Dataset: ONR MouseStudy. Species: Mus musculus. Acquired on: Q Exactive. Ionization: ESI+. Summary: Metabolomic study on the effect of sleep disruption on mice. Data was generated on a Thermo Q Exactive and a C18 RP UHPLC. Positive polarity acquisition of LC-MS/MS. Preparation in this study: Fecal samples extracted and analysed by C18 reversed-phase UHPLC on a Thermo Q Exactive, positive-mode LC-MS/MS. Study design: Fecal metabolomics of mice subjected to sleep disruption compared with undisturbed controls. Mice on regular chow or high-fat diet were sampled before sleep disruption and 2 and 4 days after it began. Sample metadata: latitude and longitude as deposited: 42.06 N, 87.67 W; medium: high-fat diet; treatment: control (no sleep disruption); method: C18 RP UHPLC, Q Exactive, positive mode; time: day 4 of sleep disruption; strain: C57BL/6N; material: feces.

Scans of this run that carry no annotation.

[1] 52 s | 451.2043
#m/z  norm. int.
53.0798  0.04
70.0433  0.04
289.1520  0.27
331.1624  1.00
332.1652  0.11
451.2049  0.31

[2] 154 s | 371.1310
#m/z  norm. int.
86.0966  0.03
148.0757  0.13
166.0864  1.00
167.0899  0.10
228.0327  0.02
255.0543  0.04
273.0639  0.04
273.1599  0.04
291.1698  0.10
292.1742  0.02
353.0922  0.02

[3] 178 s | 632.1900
#m/z  norm. int.
70.0655  0.04
72.0812  0.05
86.0966  0.08
148.0040  0.12
393.2406  0.06
411.2486  0.08
516.2094  0.05
518.2501  0.06
534.2198  1.00
535.2226  0.32
536.2649  0.15
552.2306  0.12
553.2343  0.04

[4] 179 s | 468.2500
#m/z  norm. int.
84.0809  0.02
86.0966  0.06
110.0713  0.12
156.0769  0.13
180.1013  0.02
212.1298  0.02
271.1438  0.02
285.1595  0.14
286.1630  0.03
343.1654  0.17
344.1731  1.00
345.1767  0.20
468.2493  0.32

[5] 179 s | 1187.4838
#m/z  norm. int.
53.9308  0.04
126.0219  0.39
169.1022  0.07
181.2211  0.06
197.1335  0.07
208.0640  0.36
227.1438  0.12
253.1585  0.06
317.2257  0.30
331.9076  0.05
335.2374  1.00
336.2390  0.28
353.2459  0.09
387.6606  0.07
460.2503  0.60
461.2596  0.07
478.2627  0.93
479.2665  0.28
496.2712  0.13
514.2839  0.35
941.3235  0.08

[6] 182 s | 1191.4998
#m/z  norm. int.
107.0856  0.02
126.0219  0.36
145.1012  0.02
147.1170  0.02
159.1170  0.06
185.1325  0.03
199.1481  0.06
208.0638  0.13
209.1324  0.14
211.1482  0.03
213.1637  0.07
225.1641  0.03
227.1433  0.15
227.1784  0.06
229.1586  0.02
241.1953  0.04
295.2417  0.02
319.2417  0.23
320.2455  0.05
337.2523  0.49
338.2558  0.11
462.2672  1.00
463.2704  0.24
480.2775  0.29
481.2812  0.07
498.2881  0.15
499.2921  0.03
516.2985  0.02

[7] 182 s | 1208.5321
#m/z  norm. int.
85.0649  0.02
107.0857  0.03
126.0219  0.29
145.1008  0.02
159.1171  0.05
185.1327  0.02
199.1481  0.05
208.0638  0.11
209.1324  0.12
211.1488  0.03
213.1639  0.06
225.1628  0.02
227.1436  0.13
227.1786  0.05
241.1954  0.03
319.2420  0.20
320.2454  0.04
337.2522  0.45
338.2559  0.09
462.2673  1.00
463.2704  0.24
480.2778  0.27
481.2814  0.06
498.2881  0.18
499.2925  0.04
516.2999  0.05
533.3240  0.03

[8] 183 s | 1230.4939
#m/z  norm. int.
91.9289  0.08
126.0220  0.21
148.0039  0.78
209.1325  0.05
227.1427  0.06
319.2421  0.05
337.2518  0.24
338.2565  0.05
395.2551  0.51
396.2605  0.06
413.2666  0.12
462.2672  0.40
463.2712  0.19
480.2797  0.17
484.2486  0.31
498.2851  0.06
499.2944  0.06
500.2145  0.57
501.2157  0.14
502.2620  0.44
503.2586  0.06
516.3001  0.04
520.2706  1.00
521.2722  0.23
538.2816  0.33
618.2419  0.04
736.3232  0.04
835.5557  0.05

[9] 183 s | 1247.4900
#m/z  norm. int.
91.9285  0.08
126.0220  0.44
144.1194  0.07
148.0039  0.54
227.1433  0.11
298.9930  0.08
319.2431  0.10
337.2524  0.51
395.0215  0.08
395.2586  0.39
456.4274  0.08
462.2662  0.91
463.2685  0.42
480.2813  0.13
484.2483  0.38
498.2899  0.11
499.3012  0.09
500.2125  1.00
501.2187  0.09
502.2613  0.31
518.2252  0.10
520.2716  0.52
536.2386  0.29
538.2780  0.17
554.2523  0.08
604.1995  0.10
653.3384  0.08
1174.8254  0.09

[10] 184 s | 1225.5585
#m/z  norm. int.
126.0220  0.22
159.1167  0.06
199.1485  0.02
208.0636  0.09
209.1332  0.11
213.1641  0.07
227.1432  0.11
227.1791  0.02
241.1962  0.02
319.2408  0.16
320.2469  0.03
337.2522  0.49
338.2558  0.08
462.2674  1.00
463.2711  0.28
480.2772  0.29
481.2809  0.05
498.2897  0.19
499.2927  0.02
516.2985  0.06
533.3248  0.03

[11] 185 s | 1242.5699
#m/z  norm. int.
74.8809  0.02
82.9283  0.03
126.0220  0.17
134.9530  0.03
159.1164  0.04
185.8193  0.03
208.0650  0.05
209.1323  0.05
213.1636  0.03
227.1427  0.06
228.1480  0.03
319.2422  0.12
320.2470  0.04
337.2521  0.52
462.2673  1.00
463.2716  0.23
480.2777  0.27
481.2804  0.05
498.2883  0.16
499.2891  0.04
516.3015  0.05
533.3270  0.03
602.4017  0.03
607.2297  0.03
657.3252  0.03
768.5684  0.03

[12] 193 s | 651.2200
#m/z  norm. int.
70.0655  0.03
72.0811  0.03
86.0966  0.06
180.1015  0.03
323.0921  0.03
500.2164  0.05
518.2237  0.08
536.2350  1.00
537.2379  0.35
554.2458  0.11
555.2476  0.03

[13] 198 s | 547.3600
#m/z  norm. int.
81.0701  0.02
86.0965  0.03
97.0646  0.01
107.0858  0.03
109.1014  0.02
136.9546  0.01
140.0685  0.02
145.1015  0.02
146.1655  0.01
152.8461  0.01
159.1024  0.02
159.1174  0.02
185.1342  0.01
201.1648  0.02
236.1488  0.02
363.2491  0.02
413.3046  0.02
431.3164  0.03
447.3080  0.01
497.2435  0.03
512.2676  0.02
547.3613  1.00

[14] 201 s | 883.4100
#m/z  norm. int.
70.0655  0.02
72.0811  0.23
86.0965  0.03
136.0756  0.03
137.0598  0.25
169.0960  0.02
201.0544  0.19
250.1443  0.08
256.0605  0.20
257.0655  0.03
267.1692  0.02
291.0652  0.16
298.1064  0.23
306.1580  0.02
315.1325  0.22
323.0915  1.00
324.0946  0.19
422.1599  0.18
423.1643  0.03
439.1851  0.29
440.1894  0.05
493.1965  0.09
582.8153  0.02
589.2504  0.03
590.2595  0.03
617.2480  0.21
618.2548  0.03
849.8844  0.02

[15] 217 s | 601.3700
#m/z  norm. int.
59.0208  0.03
86.0965  0.08
123.0804  0.04
148.0041  1.00
155.8228  0.04
175.1623  0.04
299.1391  0.14
467.2878  0.04
474.9584  0.04
486.2648  0.58
504.2757  0.36
601.3705  0.73

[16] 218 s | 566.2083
#m/z  norm. int.
59.0609  0.02
95.0856  0.02
107.0857  0.03
109.1010  0.03
111.0809  0.03
145.1004  0.03
147.1168  0.02
159.1169  0.02
180.1031  0.03
195.0468  0.03
271.1851  0.02
409.2061  0.09
427.2153  0.60
428.2191  0.13
445.2262  1.00
446.2304  0.29
458.4907  0.02
463.2351  0.03
468.3764  0.02
469.2923  0.68
525.1831  0.57
526.1840  0.16
543.1923  0.61
544.1960  0.17
547.3542  0.03

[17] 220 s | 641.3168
#m/z  norm. int.
87.9197  0.02
91.9266  0.04
124.0757  0.15
162.0916  0.11
166.0861  0.04
180.1019  1.00
181.1057  0.14
206.0812  0.25
208.0971  0.22
265.8560  0.03
273.1228  0.03
278.0948  0.03
280.1183  0.18
293.1505  0.04
301.1550  0.05
303.1691  0.41
304.1730  0.03
308.1122  0.23
319.1302  0.04
393.1689  0.04
398.2079  0.20
498.2212  0.05
516.2370  0.03
517.1027  0.03
542.2498  0.06
543.2493  0.03
585.5403  0.03

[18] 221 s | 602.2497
#m/z  norm. int.
91.9270  0.05
95.0855  0.05
137.0596  0.87
148.0040  1.00
164.9210  0.45
192.0204  0.04
200.8393  0.05
273.3271  0.05
375.1423  0.05
463.0308  0.05
486.2643  0.24
487.2650  0.06
504.2775  0.20
505.2766  0.08

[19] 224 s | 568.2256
#m/z  norm. int.
107.0857  0.04
121.0650  0.02
239.1063  0.09
393.2099  0.34
394.2126  0.08
404.1891  0.03
411.2209  0.67
412.2234  0.20
429.2310  0.47
430.2344  0.14
447.2419  0.47
448.2463  0.12
465.2514  0.04
469.2917  0.20
470.2979  0.05
471.2984  0.02
487.3030  0.37
488.3062  0.15
491.1789  0.05
509.1873  0.15
510.1894  0.04
527.1989  1.00
528.2020  0.33
545.2090  0.24
546.2134  0.07

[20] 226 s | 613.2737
#m/z  norm. int.
126.0219  0.32
147.1171  0.03
159.1169  0.06
180.1019  1.00
181.1054  0.17
185.1327  0.03
199.1474  0.05
208.0639  0.11
209.1326  0.13
211.1484  0.03
213.1643  0.06
227.1432  0.12
227.1795  0.04
241.1953  0.03
305.1853  0.05
306.1902  0.03
319.2413  0.18
320.2445  0.05
337.2523  0.42
338.2560  0.11
462.2672  0.82
463.2708  0.27
480.2772  0.27
481.2809  0.08
498.2891  0.14
499.2931  0.05
516.2994  0.04

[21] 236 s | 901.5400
#m/z  norm. int.
59.0307  0.04
86.0967  0.08
102.0683  0.04
133.0641  0.05
411.2240  0.05
429.2296  0.21
431.2785  0.06
447.2429  0.46
465.2528  1.00
466.2561  0.31
829.3374  0.05
855.5333  0.05

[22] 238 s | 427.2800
#m/z  norm. int.
81.0701  0.20
93.0699  0.13
95.0857  0.19
107.0856  0.18
109.1011  0.15
119.0855  0.15
121.1015  0.08
133.1015  0.12
135.1171  0.07
145.1011  0.18
147.1166  0.23
149.1325  0.08
159.1168  0.31
161.1326  0.19
163.1485  0.07
171.1168  0.07
173.1329  0.14
175.1481  0.13
185.1323  0.12
187.1485  0.08
199.1484  0.14
213.1640  0.14
231.1741  0.12
337.2518  0.23
355.2632  1.00
356.2662  0.47
373.2736  0.57
374.2764  0.22

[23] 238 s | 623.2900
#m/z  norm. int.
91.9254  0.05
124.0755  0.04
140.0687  0.04
148.0757  1.00
149.0800  0.03
164.0530  0.21
164.0706  0.04
165.0610  0.14
166.0320  0.05
166.0699  0.06
166.0864  0.40
180.0479  0.06
208.0435  0.23
273.1595  0.39
274.1625  0.06
289.1356  0.37
291.1702  0.28
299.1390  0.16
301.1006  0.37
301.1547  0.18
302.1039  0.05
302.1600  0.05
333.1274  0.21
374.1293  0.22
375.1357  0.15
468.2141  0.14
498.2074  0.29
499.2156  0.06

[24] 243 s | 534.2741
#m/z  norm. int.
69.0338  0.03
411.2209  0.06
429.2321  0.13
430.2355  0.04
447.2415  0.41
448.2443  0.09
465.2525  1.00
466.2556  0.29
483.2623  0.11
484.2647  0.03
493.2473  0.13
494.2487  0.03
511.2581  0.14
512.2607  0.06

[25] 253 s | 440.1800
#m/z  norm. int.
81.0701  0.02
86.0965  0.03
93.0699  0.02
95.0856  0.05
109.1013  0.04
119.0855  0.02
121.1009  0.02
161.1322  0.02
317.1783  0.45
318.1815  0.12
335.1891  1.00
336.1919  0.19
353.1996  0.16
354.2032  0.04

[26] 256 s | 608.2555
#m/z  norm. int.
95.1134  0.04
117.1433  0.04
157.8676  0.05
174.8054  0.05
214.1143  0.05
264.7917  0.05
411.1989  0.05
428.4422  0.05
451.2520  0.10
463.2379  0.05
469.2608  0.69
470.2664  0.18
487.2719  1.00
488.2779  0.34
567.2280  0.57
568.2308  0.10
585.2372  0.09

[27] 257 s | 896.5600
#m/z  norm. int.
95.0849  0.02
135.1165  0.03
159.1170  0.02
161.1324  0.03
181.1220  0.03
195.1377  0.04
215.1784  0.04
243.2108  0.03
275.2006  0.03
293.2239  0.03
339.2673  0.10
353.2489  0.09
357.2788  1.00
358.2823  0.25
371.2578  0.05
374.7134  0.02
375.2902  0.05
389.2687  0.33
390.2741  0.03
392.3167  0.26
393.3169  0.03
407.2771  0.03
424.3103  0.04
445.2257  0.10
463.2372  0.38
481.2484  0.02
594.6371  0.03
768.1942  0.03

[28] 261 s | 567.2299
#m/z  norm. int.
59.0608  0.03
60.9378  0.03
81.0696  0.03
95.0860  0.04
121.1013  0.04
140.0676  0.03
159.1173  0.03
263.1367  0.03
469.2622  1.00
470.2656  0.30
487.2740  0.23
488.2791  0.04
521.7188  0.03
567.2292  0.17

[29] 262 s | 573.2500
#m/z  norm. int.
59.0496  0.51
76.9463  0.04
95.0851  0.04
103.0753  0.07
109.1007  0.04
119.0844  0.04
131.0702  0.65
142.9386  1.00
147.1175  0.04
157.1007  0.04
167.0684  0.04
179.1022  0.04
369.3242  0.04
439.0612  0.04
453.2978  0.36
454.3019  0.15
494.3832  0.16
573.2434  0.29

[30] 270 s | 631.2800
#m/z  norm. int.
65.9081  0.03
102.0205  0.03
140.0684  0.24
180.1026  0.03
230.2666  0.03
240.0549  0.04
244.7525  0.03
276.7643  0.03
314.8647  0.04
329.1154  0.24
330.1222  0.04
347.1279  1.00
348.1308  0.18
359.1268  0.05
365.1382  0.18
452.1899  0.04
508.2120  0.05
528.7039  0.03
631.2792  0.25

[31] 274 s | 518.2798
#m/z  norm. int.
81.0699  0.05
84.0655  0.02
95.0855  0.05
99.0296  0.03
109.1012  0.04
119.0852  0.03
123.1158  0.03
145.1013  0.03
147.0443  0.06
197.0800  0.04
362.9304  0.03
395.2248  0.17
413.2362  0.49
414.2414  0.15
431.2460  1.00
432.2512  0.29
448.2452  0.15
449.2574  0.65
450.2606  0.24
466.2535  0.23
467.2676  0.79
468.2701  0.28
477.2515  0.15
494.2491  0.04
495.2631  0.36
496.2655  0.18

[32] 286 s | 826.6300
#m/z  norm. int.
309.2568  0.05
355.2634  0.04
373.2742  0.06
391.2848  0.09
413.2645  0.09
435.2483  1.00
436.2522  0.29
436.3420  0.57
437.2530  0.05
437.3472  0.14
492.4056  0.03

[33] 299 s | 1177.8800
#m/z  norm. int.
215.1787  0.03
221.1546  0.02
321.2589  0.02
339.2673  0.10
357.2791  1.00
358.2819  0.19
375.2905  0.06

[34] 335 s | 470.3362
#m/z  norm. int.
95.0854  0.01
197.0807  0.02
213.0885  0.03
321.2762  0.49
322.2796  0.09
470.3367  1.00

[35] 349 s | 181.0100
#m/z  norm. int.
57.9353  0.03
82.0289  0.07
98.0601  0.05
98.9613  0.07
100.0395  0.03
114.9562  0.03
116.9719  1.00
117.9796  0.03
121.0760  0.04
122.0712  0.05
123.0553  0.06
125.9720  0.05
126.0663  0.05
136.0866  0.08
138.0662  0.05
138.1028  0.04
139.0864  0.07
139.0979  0.18
139.1227  0.03
139.9879  0.89
140.0818  0.13
140.9958  0.19
141.0659  0.07
148.9616  0.05
163.0980  0.05
164.0820  0.43
165.0854  0.03
171.9778  0.04

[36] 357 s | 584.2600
#m/z  norm. int.
73.0287  0.03
84.0716  0.03
89.0598  0.04
265.2592  0.03
281.2950  0.45
282.2756  1.00
283.2816  0.98
284.2852  0.13
286.1307  0.27
299.1386  0.93
299.3052  0.37
300.1430  0.09
300.3087  0.34
537.5331  0.04
538.5375  0.35
539.5412  0.07
584.2617  0.04

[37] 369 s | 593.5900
#m/z  norm. int.
91.9301  0.04
102.9577  0.03
259.1622  0.03
309.3274  0.30
310.3089  1.00
310.3386  0.04
311.3127  0.12
327.3369  0.20
328.3365  0.04
429.1411  0.04
593.5975  0.04

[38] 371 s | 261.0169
#m/z  norm. int.
107.0603  0.06
117.1087  0.03
128.9848  0.03
152.9843  0.18
170.9952  0.19
176.0006  0.42
177.0036  0.03
184.9733  0.04
194.0111  1.00
195.0146  0.10
201.0771  0.04
218.1045  0.04
219.0884  0.03
219.9908  0.04
238.0013  0.30
244.1208  0.03

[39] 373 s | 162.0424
#m/z  norm. int.
56.0502  0.03
100.9995  0.05
107.0612  0.05
110.0048  0.73
114.9564  0.06
114.9801  0.27
116.0708  0.04
116.9720  0.04
117.9796  0.06
119.0104  0.26
119.0602  0.15
120.0559  0.20
121.0161  0.96
121.0760  0.09
122.0000  0.04
122.0710  0.18
122.0838  0.08
132.9679  0.05
132.9906  0.52
134.0713  0.07
134.9860  0.06
135.0663  0.06
139.0267  0.88
157.9861  0.22
162.0432  1.00

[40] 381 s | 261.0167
#m/z  norm. int.
107.0604  0.03
132.9905  0.02
152.9844  0.15
153.9920  0.03
156.9798  0.04
170.9951  0.18
176.0006  0.38
177.0033  0.03
184.9755  0.03
194.0111  1.00
195.0146  0.09
201.0780  0.03
203.0940  0.02
214.9853  0.05
219.0890  0.03
219.9892  0.04
237.9779  0.02
238.0008  0.28
239.0059  0.03
244.1191  0.03

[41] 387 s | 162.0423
#m/z  norm. int.
50.0210  0.03
56.0637  0.03
91.9640  0.05
109.0094  0.07
110.0047  0.98
114.9562  0.15
114.9801  0.41
116.0713  0.04
116.9725  0.19
117.9800  0.07
119.0101  0.56
120.0560  0.15
121.0163  0.96
121.0757  0.07
122.0707  0.14
122.0839  0.09
132.9675  0.06
132.9906  0.94
133.9746  0.04
134.0710  0.05
134.9860  0.09
135.0913  0.05
139.0269  0.90
156.9898  0.05
157.9865  0.37
162.0430  1.00

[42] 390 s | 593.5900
#m/z  norm. int.
59.9605  0.03
61.0932  0.03
92.0665  0.04
248.2844  0.04
298.8315  0.04
303.2066  0.04
309.3257  0.32
310.3087  1.00
311.3130  0.19
327.3362  0.29
354.0210  0.04
410.8373  0.04
446.1212  0.05

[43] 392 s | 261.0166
#m/z  norm. int.
107.0602  0.03
128.9845  0.02
136.0870  0.03
148.0880  0.02
152.0000  0.02
152.9843  0.12
156.9798  0.03
170.9953  0.21
176.0005  0.45
184.9741  0.03
194.0111  1.00
195.0144  0.08
201.0773  0.03
202.9843  0.03
214.9847  0.03
217.0272  0.03
219.9896  0.03
238.0010  0.33

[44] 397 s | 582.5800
#m/z  norm. int.
281.2946  0.32
282.2779  1.00
283.2831  0.12
299.3058  0.32
371.3800  0.06
504.6968  0.05
537.5323  0.21
538.5377  0.10

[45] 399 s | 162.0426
#m/z  norm. int.
91.9641  0.03
109.0098  0.10
110.0048  1.00
111.0022  0.05
114.9565  0.06
114.9800  0.34
115.9640  0.05
116.9722  0.03
117.9798  0.05
118.0145  0.05
119.0101  0.67
119.0603  0.05
119.9570  0.03
120.0558  0.10
121.0161  0.53
121.0757  0.06
122.0717  0.11
122.0839  0.07
132.9906  0.69
133.9751  0.04
134.9864  0.05
135.0917  0.05
139.0268  0.68
157.9859  0.38
158.9705  0.03
162.0431  0.78

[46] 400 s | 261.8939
#m/z  norm. int.
116.9719  0.02
128.9845  0.03
136.0872  0.03
152.9845  0.16
154.9802  0.09
170.9951  0.25
172.9904  0.11
176.0003  0.33
177.0036  0.03
177.9961  0.22
184.9749  0.03
187.2290  0.02
194.0111  1.00
195.0146  0.11
196.0064  0.56
200.9602  0.02
201.0766  0.03
202.0983  0.03
203.0931  0.04
209.9010  0.02
214.9846  0.03
219.9901  0.03
238.0009  0.28
239.9975  0.16

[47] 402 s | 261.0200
#m/z  norm. int.
107.0605  0.03
128.9844  0.04
150.0665  0.03
152.0009  0.03
152.9843  0.17
153.9922  0.02
156.9792  0.02
170.9950  0.23
176.0004  0.40
177.0037  0.03
178.9874  0.04
194.0111  1.00
195.0143  0.12
201.0769  0.06
209.8994  0.03
214.9861  0.03
219.9908  0.04
238.0009  0.40
239.0043  0.02

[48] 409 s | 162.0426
#m/z  norm. int.
73.9538  0.05
109.0095  0.07
110.0047  1.00
111.0027  0.05
114.9560  0.13
114.9801  0.49
115.9645  0.05
116.0703  0.04
116.9724  0.05
117.9799  0.05
118.0148  0.11
119.0100  0.52
119.0605  0.06
120.0076  0.06
120.0556  0.06
120.0811  0.04
121.0160  0.70
121.0759  0.05
122.0714  0.18
122.0839  0.15
132.9678  0.04
132.9906  0.77
133.9746  0.05
134.0713  0.05
134.9859  0.16
139.0267  0.67
157.9858  0.35
162.0431  0.83

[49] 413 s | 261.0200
#m/z  norm. int.
107.0604  0.07
128.9844  0.03
136.0865  0.03
152.0001  0.02
152.9844  0.13
170.9953  0.21
176.0006  0.39
177.0025  0.02
184.9748  0.02
194.0111  1.00
195.0145  0.11
201.0773  0.03
209.9001  0.02
214.9859  0.03
217.0273  0.03
219.9903  0.04
220.1093  0.03
238.0004  0.31
244.1183  0.02

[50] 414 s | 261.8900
#m/z  norm. int.
79.9690  0.02
128.9847  0.03
134.1649  0.02
136.0867  0.04
137.0713  0.02
152.9844  0.15
154.9806  0.06
158.9756  0.03
170.9956  0.26
172.9907  0.14
176.0004  0.35
177.0042  0.03
177.9963  0.18
184.9745  0.03
194.0112  1.00
195.0141  0.10
196.0064  0.68
201.0768  0.02
202.0969  0.04
217.0267  0.03
219.9890  0.04
238.0010  0.26
239.9962  0.13
244.1195  0.03

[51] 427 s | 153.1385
#m/z  norm. int.
78.9990  0.07
79.9967  0.03
88.0043  1.00
89.0020  0.58
90.0007  0.08
97.0096  0.41
98.0073  0.22
99.0059  0.04
100.0144  0.19
101.0112  0.18
109.0144  0.05
110.0713  0.11
111.0202  0.12
111.0667  0.03
112.0179  0.10
112.0506  0.05
115.9641  0.16
116.9722  0.05
117.9595  0.09
124.0868  0.05
125.0822  0.03
126.0661  0.08
133.9746  0.10
135.0552  0.03
135.9700  0.05
138.9801  0.08
140.9755  0.06
153.1387  0.37
